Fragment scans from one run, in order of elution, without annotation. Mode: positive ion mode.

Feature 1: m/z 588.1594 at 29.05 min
172.1955 4
196.0898 4
207.7639 38
207.8511 6
249.9849 4
284.0669 16
291.8115 4
328.3350 4
334.1819 4
389.6643 5
389.6809 9
389.7043 9
418.6582 5
419.3393 4
430.7715 4
431.2467 4
439.3059 4
467.0847 100
468.5143 4
506.1776 4
535.4967 4
583.9783 5

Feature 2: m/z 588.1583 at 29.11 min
151.9119 3
155.9772 4
181.9364 4
194.1654 4
207.7738 37
207.8605 6
212.9381 4
213.2438 4
258.7726 5
259.1440 4
279.1475 5
284.0665 15
329.7290 7
335.1629 4
353.0116 4
389.6912 13
400.7776 4
418.6664 6
467.0846 100
484.1898 4
495.4115 4
514.0240 4

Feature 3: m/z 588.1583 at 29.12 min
202.9015 4
207.7730 31
207.8603 6
230.8538 4
248.9719 3
284.0669 14
300.1107 3
312.6992 3
329.7335 5
333.6750 3
334.1429 4
373.4307 6
375.7192 4
389.6918 9
400.9133 4
418.6546 6
448.8047 5
467.0848 100
468.0873 14
520.4950 3
568.7836 4
586.1885 4

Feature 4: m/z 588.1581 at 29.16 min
168.0692 4
180.1629 4
207.7649 40
207.8519 6
215.2220 4
219.2260 4
284.0668 16
329.7462 5
380.2291 4
389.6997 12
467.0851 100
486.0846 4
501.6799 4
580.4230 5

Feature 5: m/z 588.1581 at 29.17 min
192.2049 3
207.7631 31
207.8504 5
227.7762 3
264.8413 3
284.0670 12
329.7184 4
378.1529 3
386.9900 3
389.7170 12
441.1199 3
448.7793 5
467.0847 100
468.0878 13
482.7928 4
500.6100 4
524.5576 5
537.7324 5

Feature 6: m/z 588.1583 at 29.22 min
195.1613 4
207.7663 35
236.1745 4
257.8128 4
284.0665 15
303.9762 4
317.3858 3
335.1630 5
345.6906 4
352.6542 3
389.6880 5
389.7177 8
393.7968 4
414.9868 4
448.7931 5
467.0846 100
468.0881 16
507.8310 5
538.4557 4
558.4756 4

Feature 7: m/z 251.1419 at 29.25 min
55.9209 7
66.0982 6
74.0872 7
90.0085 9
104.0709 16
107.9695 7
125.9051 7
147.0819 17
148.0783 71
186.0942 7
194.1541 8
203.1082 20
204.1046 100
207.7669 65
236.9176 7

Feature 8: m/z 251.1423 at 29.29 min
61.9560 7
71.9850 7
90.0096 10
90.9900 7
93.1027 6
99.0172 6
104.0713 14
115.9381 8
117.0068 8
147.0818 20
148.0781 66
174.0961 6
186.0943 11
193.9943 7
200.0168 8
203.1084 19
204.1047 100
207.7688 56
207.8557 9
216.1044 8
219.8678 7
224.0752 8

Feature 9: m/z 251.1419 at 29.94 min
57.0611 5
61.0075 6
84.9824 7
90.0081 10
95.8834 5
104.0713 16
115.0073 6
124.0272 6
128.0224 5
147.0815 19
148.0782 67
162.0862 5
164.1866 5
186.0946 13
194.9732 6
203.1086 27
204.1046 100
205.1617 6
207.7633 56
207.8514 12
224.0903 6
233.0750 7

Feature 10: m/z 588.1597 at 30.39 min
175.0438 5
207.7651 44
258.1887 5
284.0663 23
325.7937 5
329.7808 8
389.6917 13
389.7140 6
418.6836 9
451.0379 6
456.9317 6
467.0848 100
470.2641 6
472.6515 6

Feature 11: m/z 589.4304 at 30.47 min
207.7585 47
207.8463 7
257.2477 5
284.0670 21
308.2812 5
329.6915 6
329.7818 8
346.0072 6
346.1765 5
362.8982 5
383.9488 6
389.7214 11
390.2523 6
397.0092 5
418.7033 6
448.8698 6
457.0526 6
467.0846 100
468.0859 15
472.6711 6
535.3632 5
570.6938 6

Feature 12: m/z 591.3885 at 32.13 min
195.7785 4
207.8396 5
210.7549 6
242.0392 4
279.1210 100
280.1249 8
284.0672 17
312.8217 5
329.7573 5
344.1364 5
367.9050 4
373.4324 7
389.6941 5
389.7141 12
418.6547 6
442.9774 5
448.8991 7
481.5733 7
583.9305 4
583.9713 8
586.1208 6

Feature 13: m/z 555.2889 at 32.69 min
169.9314 5
188.9788 4
207.7596 42
207.8471 8
216.8186 4
219.7521 5
232.0851 5
249.9893 4
249.9980 6
270.2043 5
284.0669 20
308.1044 5
324.7120 5
333.2188 4
373.4525 7
389.6796 7
418.6796 7
433.2514 100
434.2551 28
448.8308 7
463.1221 5
526.8191 6

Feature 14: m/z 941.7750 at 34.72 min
245.9654 3
257.0123 3
284.0657 13
306.8131 3
329.7486 6
339.2508 23
373.4559 5
389.7099 5
448.8266 5
472.6584 4
485.9208 4
617.3560 3
646.3046 9
657.5063 27
658.5078 12
659.5215 100
659.5828 3
660.5261 36
782.8999 3
784.8646 4
810.1616 5
831.1601 4

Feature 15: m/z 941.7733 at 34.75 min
284.0656 10
325.0931 3
333.0511 3
335.1822 3
339.2506 24
340.2542 4
363.6759 3
389.6810 8
448.8291 4
487.1370 4
537.7936 3
564.6886 3
646.3086 7
657.5061 28
658.5104 14
659.5211 100
660.5250 30
661.9292 3
727.7039 3
782.6685 3
831.1782 3
837.1093 3

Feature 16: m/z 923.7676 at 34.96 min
284.0662 20
305.3625 6
319.2249 25
329.7341 10
358.7600 6
373.4279 8
389.6568 10
389.7075 8
389.7494 5
418.6532 6
531.2471 6
625.1341 6
625.5278 6
630.4962 5
638.4863 8
639.4961 100
640.4998 35
641.5110 54
642.5150 19
646.2753 10
667.2908 6
831.1587 7

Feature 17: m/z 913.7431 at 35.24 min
284.0665 16
321.2415 6
329.7533 6
373.4426 6
389.6928 7
389.7206 11
418.6729 5
448.8273 5
580.3920 5
615.4965 100
616.4982 27
617.3303 5
629.4755 7
646.3136 13
655.4916 14
656.4949 8
657.5076 61
658.5115 16
715.9569 5
788.9911 5
810.1435 7
839.8772 5

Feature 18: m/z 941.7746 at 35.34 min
249.9829 2
257.7748 2
284.0661 8
335.1685 4
339.2512 25
373.4457 3
389.6897 5
417.6757 3
418.6721 4
448.8196 3
459.3239 2
530.8256 3
561.9396 2
646.2966 7
657.5071 36
658.5114 13
659.5225 100
660.5266 31
661.5303 4
810.1433 4
840.2521 3
896.5082 3

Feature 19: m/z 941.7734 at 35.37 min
284.0673 10
310.6646 3
329.7358 3
339.2513 26
340.2548 3
373.4444 2
389.7062 4
443.0620 2
448.8062 3
565.7103 2
646.2809 4
657.5068 32
658.5087 15
658.8193 2
659.5227 100
660.5269 39
675.3822 2
715.9302 3
783.9222 3
810.1293 2
900.4636 3
928.6465 3

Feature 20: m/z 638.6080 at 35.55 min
168.0503 4
194.0922 4
207.7807 36
207.8680 6
223.9243 4
281.7753 4
283.2638 90
284.0665 16
284.2679 8
311.2951 100
312.2987 20
329.7477 5
346.3081 5
389.6575 11
418.6662 6
512.1868 4
537.7467 5
549.4862 4
607.3568 5
612.3941 4
620.7521 4
630.0415 5

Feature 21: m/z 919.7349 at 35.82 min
284.0663 26
317.2086 11
329.7371 11
361.2473 7
389.6903 7
389.7340 21
448.8100 9
564.8981 10
597.6557 7
623.5059 11
637.4805 100
638.0605 7
638.4858 43
639.4982 43
640.4994 16
646.2839 16
684.7179 7
783.2338 8
788.9921 8
840.4159 12
901.5426 7
913.8989 8

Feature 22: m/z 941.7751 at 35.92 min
250.0010 3
251.9761 2
284.0670 7
294.9171 2
329.7355 3
335.2213 2
339.2514 26
389.7113 6
389.7334 3
418.6851 3
472.6520 3
517.9180 2
556.6173 3
646.2844 4
657.5073 35
658.5098 19
659.5230 100
660.5272 35
661.5390 3
810.1318 3
831.1044 3
907.2695 2

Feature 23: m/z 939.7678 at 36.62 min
273.0710 7
284.0673 27
316.3635 8
329.7685 8
334.2141 7
335.2206 12
339.2514 31
389.7054 20
418.6792 8
448.8524 10
537.7673 9
570.4685 7
646.3443 16
655.4910 70
656.4918 26
657.5079 100
658.5108 24
659.5236 79
660.5270 23
705.1679 7
762.8990 7
921.0713 7

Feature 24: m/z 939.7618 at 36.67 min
249.9896 6
284.0671 29
319.1607 7
335.2206 10
339.2509 21
373.4368 7
389.7052 16
389.7741 8
626.1175 6
639.4960 10
646.3747 13
655.4922 51
656.4949 20
657.5081 100
658.5115 27
659.5234 76
660.5284 22
684.9022 6
782.3486 7
810.1523 9
840.2162 8
840.4721 8

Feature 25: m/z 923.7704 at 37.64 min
274.7193 4
284.0671 13
319.2251 28
329.7084 6
335.1696 5
373.4446 5
389.6641 4
389.6910 8
389.7255 5
418.6757 5
448.7724 4
498.8053 4
617.3328 5
625.5203 7
639.4973 100
640.5012 44
641.5123 56
642.5153 21
646.2291 7
665.9614 4
810.1923 5
845.6676 4

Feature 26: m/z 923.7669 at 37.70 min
284.0668 17
319.2252 26
342.2831 4
373.4429 6
389.6665 9
418.6729 5
424.0844 5
448.7654 6
624.0611 4
624.9704 5
625.5220 6
639.4969 100
640.5013 46
641.5118 56
642.5150 14
646.2239 8
754.6831 5
770.9623 5
810.1758 6
831.2026 4
854.5768 4
886.8680 5

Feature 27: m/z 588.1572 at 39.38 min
203.8298 3
207.7736 29
207.8599 6
233.8274 4
239.0754 3
273.2706 3
281.1142 3
284.0655 11
329.7236 4
335.1562 4
369.6809 3
373.4164 3
389.6879 8
418.6562 4
448.7925 4
449.1843 3
467.0825 100
472.6540 3
537.7355 3
568.1434 3

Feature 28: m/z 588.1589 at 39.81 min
179.9542 3
207.7752 33
207.8629 6
254.0495 3
263.1813 4
284.0663 15
325.6567 4
327.9641 4
369.1699 4
373.3496 4
389.6596 7
389.6986 7
467.0826 100
472.6539 4
541.9414 4
585.9814 5

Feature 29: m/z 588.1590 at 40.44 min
163.8535 5
188.7775 5
197.8615 5
200.0917 5
207.7574 9
207.7666 46
258.0098 6
284.0652 21
329.7183 7
373.3991 8
389.6725 18
411.0804 5
430.8730 5
448.7862 8
464.4419 5
467.0825 100
469.3702 5
499.4003 5
515.8759 6
517.5884 5
564.0004 5
575.3829 5

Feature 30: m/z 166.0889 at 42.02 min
84.9598 100
102.9702 5
125.9862 44
130.0670 3
143.9968 36
148.0779 2
162.0073 7

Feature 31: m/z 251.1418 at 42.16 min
57.0848 6
57.8989 6
65.0122 7
90.0189 11
99.9183 6
104.0707 20
119.1373 6
120.9468 7
130.1747 7
142.8137 6
143.8663 9
147.0809 12
148.0775 57
158.0668 8
159.1107 6
169.0153 7
181.1925 6
186.0930 11
203.1075 25
204.1036 100
207.7682 56
207.8547 11

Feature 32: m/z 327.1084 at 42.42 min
88.0429 3
90.0195 3
98.9845 5
143.8449 2
163.0480 2
174.9923 8
192.1345 2
206.0334 28
207.7703 19
207.7796 4
212.9398 2
224.0441 20
250.9999 16
265.0746 2
274.3191 3
274.7751 2
281.1018 100
284.0662 9
309.6952 2

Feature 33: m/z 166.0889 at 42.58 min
84.9599 100
102.9704 5
125.9864 50
130.0672 6
143.9969 38
162.0074 4

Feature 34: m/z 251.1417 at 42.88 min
70.0929 6
75.8825 6
78.0923 7
90.1074 6
100.9128 6
104.0709 22
147.0812 13
148.0774 59
186.0930 15
194.8563 7
203.1073 22
204.1036 100
207.7624 62
207.8499 12
208.9472 6
238.8098 8
240.2157 7

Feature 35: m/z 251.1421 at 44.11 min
90.0191 11
92.0640 6
92.1093 6
104.0707 17
126.8856 8
147.0813 19
148.0776 67
158.1538 6
158.9232 6
164.9255 6
180.9523 7
186.0927 12
195.1105 7
203.1076 24
204.1039 100
230.2397 7

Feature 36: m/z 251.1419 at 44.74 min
55.9128 7
90.0183 11
98.9686 7
102.9027 7
104.0706 18
110.0577 7
120.9286 8
143.8589 8
143.8642 8
147.0811 18
148.0775 75
162.0401 7
186.0939 10
186.9007 8
203.1069 19
203.8622 7
204.1037 100
213.2444 7
216.1032 9
226.0296 7
239.8979 7
248.8656 7

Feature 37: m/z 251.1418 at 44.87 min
63.0660 6
66.9243 6
104.0708 13
118.9886 7
147.0814 11
148.0775 69
158.9909 5
178.2136 8
186.0937 12
203.1073 24
204.1037 100
208.9517 6
210.0792 6
216.1046 7

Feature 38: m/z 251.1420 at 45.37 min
89.0286 6
90.0139 12
104.0707 15
104.9791 7
147.0810 11
148.0776 73
165.9803 5
179.9206 7
199.1730 6
203.1072 24
204.1038 100
207.8256 11
228.2381 6
243.9577 7
246.1470 6

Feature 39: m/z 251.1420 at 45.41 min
59.9841 5
78.8788 8
90.0138 10
104.0707 17
118.1569 6
134.0398 6
147.0811 15
148.0775 68
170.1887 6
181.0817 7
186.0924 12
198.0945 8
203.1074 23
204.1036 100
207.8318 11
224.0357 6
234.9997 6

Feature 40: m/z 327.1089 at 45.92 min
90.0150 4
97.9645 2
97.9701 2
98.9841 5
138.8443 3
153.9730 2
174.9921 8
191.9041 3
206.0336 27
207.8353 5
224.0440 16
241.2505 2
249.9707 3
250.9999 14
281.1016 100
284.0657 8

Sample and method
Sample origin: Pseudonocardia
Strain: KRD163
Project: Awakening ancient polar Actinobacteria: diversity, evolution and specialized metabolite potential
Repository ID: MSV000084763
